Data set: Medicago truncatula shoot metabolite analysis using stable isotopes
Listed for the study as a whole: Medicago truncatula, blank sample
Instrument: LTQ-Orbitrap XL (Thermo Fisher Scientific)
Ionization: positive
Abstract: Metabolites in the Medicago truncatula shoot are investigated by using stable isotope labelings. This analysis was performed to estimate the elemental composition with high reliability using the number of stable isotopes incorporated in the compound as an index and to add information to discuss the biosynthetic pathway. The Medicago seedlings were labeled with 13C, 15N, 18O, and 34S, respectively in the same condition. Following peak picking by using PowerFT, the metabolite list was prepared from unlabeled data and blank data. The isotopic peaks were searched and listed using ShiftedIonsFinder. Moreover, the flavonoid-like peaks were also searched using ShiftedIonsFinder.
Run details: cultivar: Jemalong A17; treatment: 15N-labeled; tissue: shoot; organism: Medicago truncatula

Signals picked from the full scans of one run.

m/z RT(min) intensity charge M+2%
750.538 44.48 1.2e5 - -
804.553 44.51 1.4e5 - -
599.505 44.51 1.2e5 - -
662.425 44.54 1.9e5 - -
780.553 44.54 1.2e5 - -
740.545 44.54 1.2e5 1 16
267.172 44.60 1.3e5 - -
661.421 44.63 4.7e5 - -
660.425 44.63 1.8e5 - -
391.264 44.69 1.7e5 1 -
697.482 44.84 5.7e5 1 -
835.535 44.84 3.4e5 - -
749.534 44.84 2.6e5 - -
723.518 44.84 1.7e5 1 -
673.482 44.86 2.6e5 - -
757.415 44.86 1.5e5 1 -
969.544 44.89 4.1e5 1 19
845.504 45.03 1.4e5 1 12
856.543 45.12 1.3e5 1 14
568.458 45.14 2.9e5 1 6
861.499 45.14 1.4e5 1 13
295.227 45.32 1.4e5 1 -
235.170 45.32 1.3e5 1 -
488.272 45.37 2.9e5 2 -
787.490 45.46 6.5e5 1 -
786.493 45.46 2.5e5 - -
758.530 45.49 1.3e5 1 -
735.575 45.52 1.5e5 - -
601.427 45.63 2.2e5 1 -
520.341 45.90 3.2e5 - -
521.338 45.93 4.4e5 1 4
714.553 45.95 3.2e5 - -
838.532 46.01 1.9e5 1 13
843.488 46.03 3.7e5 1 13
327.232 46.03 1.7e5 1 -
106.069 46.38 2.6e5 - -
488.774 46.64 2.8e5 1 -
777.543 46.67 4.3e5 - -
842.564 46.67 1.2e5 1 -
595.473 46.71 7.9e5 - -
758.530 46.71 6.3e5 1 -
616.493 46.71 1.6e5 - -
488.272 46.74 4.8e5 - -
760.588 46.83 4.8e5 1 16
784.588 46.86 7.3e5 1 12
756.555 46.86 4.7e5 1 -
613.502 46.86 1.4e5 1 -
106.069 46.89 3.9e5 - -
654.510 46.89 3.6e5 1 -
957.626 46.89 2.8e5 - -
106.180 46.89 2.2e5 - -
106.619 46.89 1.8e5 - -
711.497 46.89 1.5e5 - -
335.259 46.92 7.6e5 1 -
596.477 46.92 3.5e5 1 -
975.546 46.92 1.3e5 1 25
687.518 47.05 1.3e5 1 14
279.160 47.20 2.2e5 1 -
841.472 47.48 1.7e5 1 12
845.504 47.51 1.6e5 1 -
840.549 47.54 1.4e5 1 -
327.272 47.63 3.1e5 - -
556.443 47.63 1.3e5 1 -
751.295 47.72 1.5e5 1 -
771.506 47.78 1.4e5 - -
841.473 47.81 1.6e5 1 8
638.440 47.96 3.0e5 - -
639.437 47.99 6.6e5 1 9
719.544 48.05 3.0e5 1 10
691.404 48.11 6.3e5 1 8
686.449 48.11 5.8e5 1 8
651.412 48.11 2.0e5 1 9
633.401 48.11 2.0e5 1 10
660.425 48.26 1.8e5 1 76
661.421 48.29 2.8e5 1 10
651.243 48.35 1.5e5 1 -
646.287 48.35 1.4e5 1 -
843.488 48.45 2.9e5 1 10
838.533 48.45 2.2e5 1 -
826.518 48.48 1.2e5 1 13
785.474 48.51 4.8e5 1 12
784.478 48.54 2.3e5 - -
827.493 48.58 5.5e5 1 12
787.501 48.58 2.8e5 1 12
822.538 48.61 2.7e5 1 12
391.285 48.67 3.6e5 1 3
841.473 48.79 1.3e5 1 -
335.259 48.82 2.1e5 1 -
753.553 48.85 7.4e5 1 13
313.274 48.85 2.3e5 1 -
573.489 48.85 2.3e5 1 -
103.626 48.85 1.6e5 - -
915.606 48.88 2.3e5 1 -
735.542 48.88 1.4e5 - -
532.356 49.15 3.4e5 1 -
504.325 49.15 2.5e5 1 6
686.522 49.18 2.3e5 - -
487.298 49.18 1.7e5 1 -
409.274 49.24 8.0e5 1 4
489.228 49.24 7.1e5 1 4
